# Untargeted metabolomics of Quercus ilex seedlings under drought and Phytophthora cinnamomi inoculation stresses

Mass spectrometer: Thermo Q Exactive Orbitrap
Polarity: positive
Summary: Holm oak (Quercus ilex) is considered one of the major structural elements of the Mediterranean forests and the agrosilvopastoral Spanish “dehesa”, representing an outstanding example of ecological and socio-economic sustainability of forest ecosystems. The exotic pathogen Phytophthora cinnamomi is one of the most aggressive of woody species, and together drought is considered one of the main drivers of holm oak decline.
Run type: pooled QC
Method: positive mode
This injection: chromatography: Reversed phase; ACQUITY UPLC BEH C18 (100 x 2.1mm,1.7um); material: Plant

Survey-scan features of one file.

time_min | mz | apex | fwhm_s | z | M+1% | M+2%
5.33 | 313.1638 | 9.4e5 | 18 | - | - | -
5.35 | 303.0129 | 8.5e6 | 4 | 1 | 16 | -
5.35 | 181.1219 | 7.3e6 | 5 | 1 | 16 | -
5.35 | 355.1720 | 5.5e6 | 4 | 1 | 18 | -
5.35 | 311.1483 | 5.4e6 | 8 | 1 | 18 | -
5.35 | 329.1588 | 3.5e6 | 4 | 1 | 17 | 72
5.35 | 139.1114 | 3.4e6 | 4 | - | - | -
5.35 | 493.2269 | 2.4e6 | 4 | - | - | -
5.35 | 211.1688 | 2.3e6 | 4 | - | - | -
5.35 | 392.2270 | 1.8e6 | 3 | - | - | -
5.35 | 510.2535 | 1.6e6 | 4 | - | - | -
5.35 | 350.2167 | 1.3e6 | 3 | - | - | -
5.35 | 431.1215 | 1.2e6 | 3 | - | - | -
5.35 | 125.0595 | 1.2e6 | 4 | - | - | -
5.35 | 400.0808 | 1.2e6 | 3 | - | - | -
5.35 | 452.0808 | 1.1e6 | 4 | - | - | -
5.36 | 267.1562 | 4.8e6 | 4 | 1 | 14 | -
5.36 | 527.1361 | 3.8e6 | 3 | - | - | -
5.36 | 498.4004 | 2.8e6 | 3 | - | - | -
5.36 | 401.1563 | 2.7e6 | 3 | - | - | -
5.36 | 387.2005 | 2.2e6 | 3 | - | - | -
5.36 | 335.1330 | 2.0e6 | 4 | - | - | -
5.36 | 183.1013 | 1.9e6 | 4 | - | - | -
5.36 | 145.0856 | 1.9e6 | 4 | - | - | -
5.36 | 470.3692 | 1.8e6 | 3 | - | - | -
5.36 | 409.1826 | 1.6e6 | 3 | - | - | -
5.36 | 605.2194 | 1.5e6 | 3 | - | - | -
5.36 | 203.1274 | 1.5e6 | 3 | - | - | -
5.36 | 433.1675 | 1.0e6 | 3 | - | - | -
5.36 | 349.1486 | 9.9e5 | 3 | - | - | -
5.36 | 385.1252 | 8.9e5 | 3 | - | - | -
5.36 | 290.2321 | 8.6e5 | 3 | - | - | -
5.37 | 225.1092 | 8.1e6 | 4 | 1 | 12 | -
5.37 | 185.1169 | 4.5e6 | 5 | 1 | 11 | -
5.37 | 423.1619 | 2.1e6 | 3 | - | - | -
5.37 | 522.1808 | 1.5e6 | 3 | - | - | -
5.37 | 283.1535 | 1.3e6 | 5 | - | - | -
5.37 | 593.2194 | 9.2e5 | 5 | - | - | -
5.37 | 248.1851 | 9.1e5 | 3 | - | - | -
5.39 | 498.2535 | 7.0e6 | 3 | 1 | 25 | -
5.39 | 662.2219 | 5.4e6 | 3 | 1 | 39 | -
5.39 | 227.1636 | 2.8e6 | 12 | 1 | 14 | -
5.39 | 425.1775 | 2.7e6 | 3 | - | - | -
5.39 | 383.1305 | 2.5e6 | 4 | - | - | -
5.39 | 260.0906 | 2.1e6 | 4 | - | - | -
5.39 | 431.1669 | 1.6e6 | 3 | - | - | -
5.39 | 331.1361 | 8.4e5 | 6 | - | - | -
5.40 | 501.1932 | 2.9e6 | 5 | - | - | -
5.40 | 412.2168 | 2.7e6 | 4 | - | - | -
5.40 | 479.2113 | 1.3e6 | 4 | - | - | -
5.41 | 151.0750 | 5.3e6 | 4 | - | - | -
5.41 | 309.1007 | 5.3e6 | 3 | - | - | -
5.41 | 109.0646 | 5.2e6 | 4 | - | - | -
5.41 | 417.1723 | 4.9e6 | 4 | 1 | 20 | -
5.41 | 177.1270 | 4.5e6 | 4 | - | - | -
5.41 | 171.1164 | 3.9e6 | 4 | - | - | -
5.41 | 133.1009 | 3.6e6 | 5 | - | - | -
5.41 | 179.1426 | 3.3e6 | 4 | - | - | -
5.41 | 338.0803 | 3.0e6 | 4 | - | - | -
5.41 | 133.0645 | 2.5e6 | 4 | - | - | -
5.41 | 163.1114 | 2.3e6 | 4 | - | - | -
5.41 | 93.0696 | 2.2e6 | 4 | - | - | -
5.41 | 121.0645 | 2.1e6 | 4 | - | - | -
5.41 | 165.1270 | 1.8e6 | 4 | - | - | -
5.41 | 433.2059 | 1.6e6 | 5 | - | - | -
5.41 | 341.1267 | 1.6e6 | 2 | - | - | -
5.41 | 345.1067 | 1.6e6 | 3 | - | - | -
5.41 | 91.0539 | 1.6e6 | 4 | - | - | -
5.41 | 263.1039 | 1.5e6 | 4 | - | - | -
5.41 | 159.1165 | 1.5e6 | 4 | - | - | -
5.41 | 443.1882 | 1.4e6 | 5 | - | - | -
5.41 | 495.1828 | 1.3e6 | 6 | 1 | 25 | -
5.41 | 395.1305 | 1.2e6 | 7 | - | - | -
5.41 | 325.0726 | 1.2e6 | 4 | - | - | -
5.41 | 145.1008 | 1.1e6 | 4 | - | - | -
5.41 | 327.0730 | 1.0e6 | 3 | - | - | -
5.41 | 131.0853 | 1.0e6 | 4 | - | - | -
5.41 | 293.1228 | 1.0e6 | 4 | - | - | -
5.41 | 223.1302 | 9.9e5 | 4 | - | - | -
5.42 | 584.4370 | 4.4e6 | 3 | 1 | 37 | -
5.42 | 292.7221 | 3.2e6 | 3 | 2 | 41 | -
5.42 | 309.1303 | 2.8e6 | 4 | - | - | -
5.42 | 589.2244 | 2.2e6 | 3 | - | - | -
5.42 | 529.2037 | 2.0e6 | 2 | - | - | -
5.42 | 451.2163 | 1.7e6 | 4 | - | - | -
5.42 | 267.1222 | 1.5e6 | 6 | - | - | -
5.42 | 468.2430 | 1.2e6 | 5 | - | - | -
5.42 | 115.0751 | 1.1e6 | 5 | - | - | -
5.42 | 265.1418 | 1.1e6 | 9 | - | - | -
5.42 | 537.1934 | 8.4e5 | 3 | - | - | -
5.44 | 175.1477 | 4.3e6 | 3 | 1 | 12 | -
5.44 | 193.1584 | 4.0e6 | 5 | - | - | -
5.44 | 251.1612 | 2.8e6 | 3 | - | - | -
5.44 | 467.1515 | 2.3e6 | 5 | 1 | 20 | -
5.44 | 379.1743 | 1.0e6 | 3 | - | - | -
5.44 | 163.1477 | 1.0e6 | 4 | - | - | -
5.45 | 249.1456 | 4.4e6 | 4 | 1 | 14 | -
5.45 | 559.2140 | 2.7e6 | 6 | 1 | 32 | -
5.45 | 545.1620 | 2.4e6 | 3 | - | - | -
5.45 | 554.2586 | 1.6e6 | 6 | 1 | 33 | -
